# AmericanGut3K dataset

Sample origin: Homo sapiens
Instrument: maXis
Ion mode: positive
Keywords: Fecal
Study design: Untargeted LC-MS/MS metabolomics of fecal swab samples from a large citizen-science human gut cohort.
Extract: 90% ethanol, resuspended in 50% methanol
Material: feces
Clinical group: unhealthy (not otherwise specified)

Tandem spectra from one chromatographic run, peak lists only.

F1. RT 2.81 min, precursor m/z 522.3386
strong (>30%): 520.333 503.306 133.086 89.060
medium (5-30%): 522.339 505.310 504.310 271.131 221.138 177.112
weak (<5%): 459.281 265.165 134.089 87.044

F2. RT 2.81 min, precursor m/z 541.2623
strong (>30%): 541.263 539.268
medium (5-30%): 481.261
weak (<5%): 483.265

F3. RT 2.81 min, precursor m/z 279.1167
strong (>30%): 279.115 275.079 205.016 160.048 147.039 138.035
medium (5-30%): 257.105 249.042 235.094 204.073 182.056 168.053 139.038 89.059

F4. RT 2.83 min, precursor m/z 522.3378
strong (>30%): 520.332 503.306 133.086 89.060
medium (5-30%): 522.340 505.312 504.308 221.138 177.112
weak (<5%): 459.277 265.163 134.089 90.063 87.044

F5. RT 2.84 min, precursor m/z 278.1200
strong (>30%): 278.119
medium (5-30%): 251.075 249.115 233.066 227.103 225.089 221.071 205.090 196.083 183.079 168.054 163.029 155.047 139.050

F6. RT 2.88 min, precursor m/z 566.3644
strong (>30%): 564.359 547.332 133.086 89.060
medium (5-30%): 566.365 548.337 177.112
weak (<5%): 549.340 309.191 293.143 265.166 221.139 87.043

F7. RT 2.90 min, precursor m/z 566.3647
strong (>30%): 564.359 547.332 133.086
medium (5-30%): 548.336 177.112 89.060
weak (<5%): 566.366 549.338 309.192 265.165 221.138 134.089 87.044

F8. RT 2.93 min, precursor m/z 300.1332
strong (>30%): 300.134
medium (5-30%): 277.094 271.131 207.056 205.091 196.085 183.078 181.063 168.054 161.064 159.051 146.040 139.052 107.053

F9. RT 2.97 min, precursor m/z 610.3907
strong (>30%): 608.386 591.359
medium (5-30%): 610.392 592.361 177.112 133.085 89.060
weak (<5%): 593.364 221.138 87.044

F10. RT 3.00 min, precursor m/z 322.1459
strong (>30%): 322.145
medium (5-30%): 291.131 271.129 271.102 233.067 227.109 225.086 207.056 205.096 181.059 168.055 159.053 146.041 89.061

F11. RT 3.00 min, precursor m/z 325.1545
strong (>30%): 325.156 182.079
medium (5-30%): 323.144 183.086 164.070 136.074 89.060 83.087
weak (<5%): 315.154 285.282 250.128 220.102 164.047 151.076

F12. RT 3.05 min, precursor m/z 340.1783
strong (>30%): 340.178
medium (5-30%): 338.172
weak (<5%): 338.677 337.666 330.187 329.686 316.154 210.116 166.093 133.089 90.061 89.059

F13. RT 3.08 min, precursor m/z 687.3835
strong (>30%): 687.376 685.327
medium (5-30%): 628.322 627.319
weak (<5%): 685.256 629.320 570.313 569.308

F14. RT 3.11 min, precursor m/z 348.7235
strong (>30%): 177.112 133.086 89.060
medium (5-30%): 340.211 221.137 210.116 199.126 188.105 166.091 155.100 144.079 124.081
weak (<5%): 340.724 265.169

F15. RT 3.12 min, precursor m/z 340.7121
strong (>30%): 177.112 133.086 89.060
medium (5-30%): 221.139 199.124 164.104 155.098 146.094 124.082 111.074 102.067 90.063 87.045 80.055

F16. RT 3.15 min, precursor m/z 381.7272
strong (>30%): 373.215 210.116 188.103 177.112 166.090 133.085 89.060
medium (5-30%): 373.714 359.185 254.141 251.080 232.129 221.139 144.077

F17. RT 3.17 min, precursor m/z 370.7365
strong (>30%): 177.112 133.086 89.059
medium (5-30%): 362.223 221.138 199.127 188.103 166.091 164.105 155.099 144.077 124.080 102.069 80.054

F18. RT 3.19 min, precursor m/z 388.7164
strong (>30%): 240.110 232.127 166.089 134.088 133.090 103.040 89.060
medium (5-30%): 387.162 380.210 370.079 363.215 277.101 207.123 173.077

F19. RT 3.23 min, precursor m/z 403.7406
strong (>30%): 395.226 188.105 177.113 166.090 144.077 133.085 89.059
medium (5-30%): 395.731 384.740 384.236 254.143 243.157 232.131 210.116

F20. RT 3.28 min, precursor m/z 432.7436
strong (>30%): 425.726 424.227 415.253 291.092 249.111 210.121 188.097 166.093 133.084 131.072 103.036 89.059
medium (5-30%): 160.067 90.064

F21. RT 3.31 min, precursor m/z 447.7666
strong (>30%): 439.754 439.254 210.115 188.103 177.111 166.090 144.076 133.086 89.060
medium (5-30%): 428.767 428.258 254.146 232.127 221.137

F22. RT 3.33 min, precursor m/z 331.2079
strong (>30%): 331.210
medium (5-30%): 329.194 329.150 321.130
weak (<5%): 263.969 251.096 248.874 247.081 233.160 223.094 211.020 184.164 120.089 107.049

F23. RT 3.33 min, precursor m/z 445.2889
strong (>30%): 443.233 428.267 232.130 210.119 199.127 188.100 177.114 133.086 103.040 89.058
medium (5-30%): 436.775 221.135 102.067 80.055

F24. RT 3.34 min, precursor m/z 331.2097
strong (>30%): 331.208
medium (5-30%): 329.198 329.146 227.118
weak (<5%): 320.691 301.120 300.945 258.121 252.040 211.171 207.128 198.024 144.078 93.067

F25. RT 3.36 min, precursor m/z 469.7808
strong (>30%): 461.259 221.137 210.119 177.110 166.092 133.084 89.060
medium (5-30%): 463.283 462.272 458.788 276.158 232.125 188.103 144.077

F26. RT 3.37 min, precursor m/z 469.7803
strong (>30%): 469.780 461.267 188.102 177.113 166.087 133.087 89.059
medium (5-30%): 458.787 450.784 276.155 254.144 210.117 178.117 144.074

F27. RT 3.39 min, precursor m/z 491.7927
strong (>30%): 483.778 483.280 480.797 254.141 210.114 188.102 177.111 144.075 133.086 89.060
medium (5-30%): 490.243 484.279 472.294 166.089

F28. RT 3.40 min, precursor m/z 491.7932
strong (>30%): 483.786 483.279 480.802 232.131 210.118 188.102 177.113 166.090 133.085 89.060
medium (5-30%): 472.789 276.159 254.139 221.138

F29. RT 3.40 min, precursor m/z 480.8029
strong (>30%): 221.138 177.110 133.085 89.058
medium (5-30%): 479.248 472.292 283.169 232.128 210.115 199.123 197.108 155.096 124.081 80.054

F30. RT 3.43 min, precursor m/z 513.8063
strong (>30%): 505.291 177.112 133.085 89.059
medium (5-30%): 505.795 298.167 276.151 254.134 232.127 221.135 210.117 188.100 166.095 144.083

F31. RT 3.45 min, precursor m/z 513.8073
strong (>30%): 506.300 505.796 505.291 254.140 210.117 188.105 166.091 133.085 89.060
medium (5-30%): 512.247 503.320 298.168 232.127 177.113

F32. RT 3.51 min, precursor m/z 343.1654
strong (>30%): 343.166
medium (5-30%): 283.010 265.078 263.141 243.082 235.971 209.846 175.103 142.980 121.065
weak (<5%): 259.172 252.898 212.950 173.079

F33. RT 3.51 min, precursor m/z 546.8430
strong (>30%): 545.289 188.102 177.112 133.084 89.059
medium (5-30%): 343.154 295.193 252.163 221.135 216.084 166.090 144.073 136.012 122.066

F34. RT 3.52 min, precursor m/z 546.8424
strong (>30%): 133.085 89.059
medium (5-30%): 545.303 353.214 265.162 254.140 232.124 221.136 210.118 177.113 166.091 144.074 124.080 87.042

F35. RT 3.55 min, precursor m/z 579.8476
strong (>30%): 579.846 577.872 232.131 177.112 133.085 89.059
medium (5-30%): 577.376 571.829 571.332 568.854 563.269 193.046 166.093 155.102

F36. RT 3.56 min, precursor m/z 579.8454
strong (>30%): 579.848 578.345 577.367 577.332 571.333 568.847 331.173 254.139 210.125 188.098 177.119 144.079 133.086 89.060

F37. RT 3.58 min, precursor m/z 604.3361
strong (>30%): 604.336 601.860
medium (5-30%): 602.831 602.352 601.364 601.338 593.843 593.396 593.352 511.992 298.168 188.102 133.086 89.061

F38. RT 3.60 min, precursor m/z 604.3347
strong (>30%): 604.341
medium (5-30%): 602.365 601.854 593.337 526.374 475.239 391.201 291.141 221.140 208.144 193.051 177.111 166.087 89.058

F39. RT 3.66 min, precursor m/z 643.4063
strong (>30%): 643.409 641.507 641.369 637.375 635.395 634.893 524.072 452.756 444.044 321.185 269.138 254.921 166.089 89.060

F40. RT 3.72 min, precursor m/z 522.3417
strong (>30%): 522.342 462.323 444.316
medium (5-30%): 503.218 502.279 445.305 416.288 305.210 287.201 193.135 184.208 179.102 140.106 87.044

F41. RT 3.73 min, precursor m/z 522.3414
strong (>30%): 522.347 463.326 462.314
medium (5-30%): 504.331 444.309 415.281 399.021 314.124 305.212 287.205 239.178 238.120 106.890 89.062

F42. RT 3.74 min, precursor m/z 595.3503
strong (>30%): 595.353
medium (5-30%): 593.325 471.275 470.272 469.254 425.101 346.183 345.178 344.174 343.168
weak (<5%): 536.921 527.309 229.114 160.076

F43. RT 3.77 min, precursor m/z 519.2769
strong (>30%): 519.274
medium (5-30%): 516.287 499.788 495.948 470.059 462.322 445.313 444.305 415.287 305.214 287.200 217.121 177.121 133.093

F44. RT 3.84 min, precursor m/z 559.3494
strong (>30%): 215.128
medium (5-30%): 559.350 555.996 548.645 542.313 541.313 525.330 524.324 523.310 347.205 305.034 303.188 219.998 98.985

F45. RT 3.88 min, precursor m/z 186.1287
strong (>30%): 181.125 163.115 127.094
medium (5-30%): 186.129 177.016 165.112 145.103 143.961 136.953 121.068 107.037 99.064 93.036 77.005

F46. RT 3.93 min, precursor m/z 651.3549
strong (>30%): 651.361
weak (<5%): 590.707 520.047 430.768 427.134 394.078 353.667 335.128 268.185 244.122 216.923 146.090 145.099 115.961

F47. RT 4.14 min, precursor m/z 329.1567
strong (>30%): 329.156
medium (5-30%): 322.165 310.918 309.144 305.147 288.000 253.061 240.115 206.034
weak (<5%): 232.916 176.102 159.110 148.086 133.068

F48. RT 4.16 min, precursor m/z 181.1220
strong (>30%): 181.120
medium (5-30%): 166.048 163.112 153.124 142.996 135.117 130.073 123.052 121.104 121.059 107.084 103.055
weak (<5%): 93.067

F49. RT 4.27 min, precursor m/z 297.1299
strong (>30%): 295.227 295.139 283.113 280.234 241.998 237.108 232.927 179.086 161.000 152.073 144.082 139.045 95.084 81.072

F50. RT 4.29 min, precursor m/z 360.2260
strong (>30%): 348.015 313.211 310.266 270.194 256.186 251.013 170.106 161.084 159.115 157.097 142.956 109.062 97.065 87.953

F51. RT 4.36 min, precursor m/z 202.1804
strong (>30%): 202.181 174.182
medium (5-30%): 184.169 178.112 175.185 173.813 159.967 115.979
weak (<5%): 183.019 156.171 137.963 116.973

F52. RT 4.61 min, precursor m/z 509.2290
strong (>30%): 509.227
medium (5-30%): 495.206 493.322 426.902 392.868 349.165 326.293 299.136 256.117 244.094 179.795 161.056 160.095 90.064

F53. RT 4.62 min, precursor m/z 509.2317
strong (>30%): 509.229
medium (5-30%): 507.287 491.222 333.298 287.135 276.142 273.123 253.145 249.120 227.988 212.093 183.099 167.067 143.101

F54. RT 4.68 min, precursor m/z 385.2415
strong (>30%): 385.236
medium (5-30%): 383.251 383.224 231.139 213.113 209.163 173.097 163.107 162.100 161.131 147.081 131.086 121.100 121.057

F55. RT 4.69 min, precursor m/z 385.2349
strong (>30%): 385.240
medium (5-30%): 383.199 369.246 367.223 366.911 231.154 213.126 181.119 169.095 147.114 147.080 135.117 121.064 101.061

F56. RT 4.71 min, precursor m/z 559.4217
strong (>30%): 559.419 542.383 541.394 531.978 327.920 307.176 251.177 234.234 233.193 189.110 175.130 132.068 117.090
medium (5-30%): 118.096

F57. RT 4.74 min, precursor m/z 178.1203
strong (>30%): 178.123
medium (5-30%): 133.100 133.079 121.028 119.046 105.071 97.037 91.052
weak (<5%): 149.945

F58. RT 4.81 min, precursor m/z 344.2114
strong (>30%): 344.212
medium (5-30%): 325.259 301.911 285.196 284.199 220.081 185.073 160.070 147.052 146.060 99.116
weak (<5%): 274.163 199.099 186.202

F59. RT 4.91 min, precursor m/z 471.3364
strong (>30%): 171.138
medium (5-30%): 454.308 453.305 172.141
weak (<5%): 471.332 469.214 215.167 177.114 133.086 89.059

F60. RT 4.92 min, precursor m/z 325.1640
strong (>30%): 323.181 286.121 276.138 265.146 253.228 197.057 196.088 193.991 174.993 166.078 161.094 139.007 113.097 98.983

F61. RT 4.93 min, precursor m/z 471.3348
strong (>30%): 171.138
medium (5-30%): 454.304 453.307 172.141
weak (<5%): 471.337 409.178 177.111 89.059

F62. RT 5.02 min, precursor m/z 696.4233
strong (>30%): 696.424
weak (<5%): 678.105 675.275 671.284 635.266 551.309 541.290 409.151 408.993 386.965 378.208 209.161 197.133 173.083

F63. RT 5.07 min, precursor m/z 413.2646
strong (>30%): 413.259
medium (5-30%): 378.235 343.136 334.062 291.158 240.982 231.179 184.058 175.150 171.138 147.117 143.090 123.082 109.100

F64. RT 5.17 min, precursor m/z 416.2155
strong (>30%): 119.085
medium (5-30%): 135.079 120.089
weak (<5%): 281.136 136.083 133.066 117.069 107.086 103.049

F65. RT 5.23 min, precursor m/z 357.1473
strong (>30%): 357.148
medium (5-30%): 341.240 337.251 333.202 332.201 331.197 313.180 288.922 225.095 203.175 182.075 171.066 137.100 95.014

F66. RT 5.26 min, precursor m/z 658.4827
strong (>30%): 233.175 175.131 117.091
medium (5-30%): 571.355 535.290 483.346 465.349 407.298 343.126 291.213 289.215 234.179 118.094 87.043

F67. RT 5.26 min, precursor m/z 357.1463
strong (>30%): 357.147
medium (5-30%): 355.257 332.196 321.290 314.186 284.202 132.095
weak (<5%): 333.845 303.150 241.160 225.179 221.151 123.120 86.058

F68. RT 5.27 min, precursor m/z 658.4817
strong (>30%): 233.171 175.130 117.091
medium (5-30%): 658.484 655.319 615.978 407.302 349.252 291.218 234.183 176.137 118.095 99.079 91.051

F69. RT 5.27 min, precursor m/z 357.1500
strong (>30%): 357.145
medium (5-30%): 355.246 355.045 332.198 314.188 297.243 143.085 125.133 117.071 107.085
weak (<5%): 277.199 197.983 105.068 91.054

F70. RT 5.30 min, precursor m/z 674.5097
strong (>30%): 674.511 672.466 672.208 671.404 671.287 657.471 642.207 592.294 359.146 357.145 101.061
medium (5-30%): 326.190 315.195 87.043

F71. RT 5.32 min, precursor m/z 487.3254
strong (>30%): 487.327
medium (5-30%): 437.186 421.135 419.175 294.232 277.002 245.151 233.185 201.114 175.151 131.091 121.102 111.121 103.040

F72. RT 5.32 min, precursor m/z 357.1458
strong (>30%): 357.147
medium (5-30%): 338.267 95.086 83.078
weak (<5%): 339.240 314.225 299.158 259.175 255.172 211.092 202.089 161.015 131.094 91.053

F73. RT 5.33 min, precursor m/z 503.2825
strong (>30%): 503.285
medium (5-30%): 501.318 457.282 406.157 399.238 247.169
weak (<5%): 484.778 483.273 455.134 428.207 248.172 195.127 167.095 121.103

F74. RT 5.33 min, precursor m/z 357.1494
strong (>30%): 357.150
medium (5-30%): 355.283 355.218 332.204 314.194 274.223 218.152 212.064 200.052 177.125 159.009 125.131 85.099 83.085

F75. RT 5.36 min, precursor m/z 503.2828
strong (>30%): 503.281
medium (5-30%): 458.278 457.286 431.151 429.189 353.239 247.167 238.099 211.149 203.121 201.169 163.078 147.117 108.091

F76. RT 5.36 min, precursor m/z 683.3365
strong (>30%): 371.159 357.144
medium (5-30%): 681.452 681.405 679.460 495.271 375.152 358.148 353.186 342.737 335.165 190.123 148.076 133.080

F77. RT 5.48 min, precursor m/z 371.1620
strong (>30%): 371.162
medium (5-30%): 365.226 348.216 345.158 253.123 227.078 179.018 157.034 143.047 133.084 129.071 125.097 97.102 86.100

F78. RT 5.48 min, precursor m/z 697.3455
strong (>30%): 371.161
medium (5-30%): 694.436 690.924 614.358 586.290 375.153 373.165 372.162 358.161 357.149 349.178 335.158 278.093 133.083

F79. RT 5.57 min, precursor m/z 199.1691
strong (>30%): 199.171
medium (5-30%): 102.091 88.074 81.069
weak (<5%): 163.141 133.110 114.970 97.099

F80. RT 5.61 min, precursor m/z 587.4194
strong (>30%): 199.169
medium (5-30%): 587.420 570.394 569.391 200.173 89.060
weak (<5%): 584.274 133.086

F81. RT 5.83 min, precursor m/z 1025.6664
strong (>30%): 1025.668 486.323 468.310 148.059
medium (5-30%): 1008.664 633.378 522.347 504.329 487.324 469.307 440.319 357.279 339.266 259.092

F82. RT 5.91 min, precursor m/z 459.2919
strong (>30%): 459.292
medium (5-30%): 457.337 434.196 433.192 401.287
weak (<5%): 451.193 438.467 415.174 415.028 262.166 219.011 165.074 133.101 123.083

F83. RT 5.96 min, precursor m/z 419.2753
strong (>30%): 419.273
medium (5-30%): 397.172 384.319 299.250 282.913 277.020 232.164 195.073 189.169 177.163 171.120 157.106 157.084 133.105

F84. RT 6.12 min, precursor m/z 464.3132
strong (>30%): 464.316 407.235 405.262 347.222 310.314 299.211 293.304 292.297 205.198 147.114 142.030 121.102
medium (5-30%): 348.228 163.144

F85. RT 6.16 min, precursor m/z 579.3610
strong (>30%): 579.362 451.234 407.199 291.238 221.135 188.104 177.111 166.090 165.090 133.086 127.149 89.060 87.043 85.101

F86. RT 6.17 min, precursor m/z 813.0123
strong (>30%): 813.015 811.033 810.533 227.200 133.085 89.061
medium (5-30%): 811.410 802.014 551.306 495.257 407.208 247.202 177.112 168.107

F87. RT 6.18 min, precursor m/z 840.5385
strong (>30%): 840.538
medium (5-30%): 838.515 837.498
weak (<5%): 839.009 838.014 836.573 640.355 639.355 227.202 133.087

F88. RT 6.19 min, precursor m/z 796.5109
strong (>30%): 796.513
medium (5-30%): 793.980 793.475
weak (<5%): 794.977 794.484 793.555 792.563 792.504 595.331 227.201

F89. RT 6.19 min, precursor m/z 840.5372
strong (>30%): 840.537
weak (<5%): 838.999 838.499 837.987 837.568 837.499 836.585 639.363 228.205 227.199 133.084 89.060

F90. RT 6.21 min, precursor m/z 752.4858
strong (>30%): 752.486
medium (5-30%): 749.952 749.450
weak (<5%): 750.456 551.306 228.204 227.200

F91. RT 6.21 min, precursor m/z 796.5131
strong (>30%): 796.513
medium (5-30%): 793.977 793.472
weak (<5%): 794.476 792.564 596.334 595.332 228.204 227.199 133.086
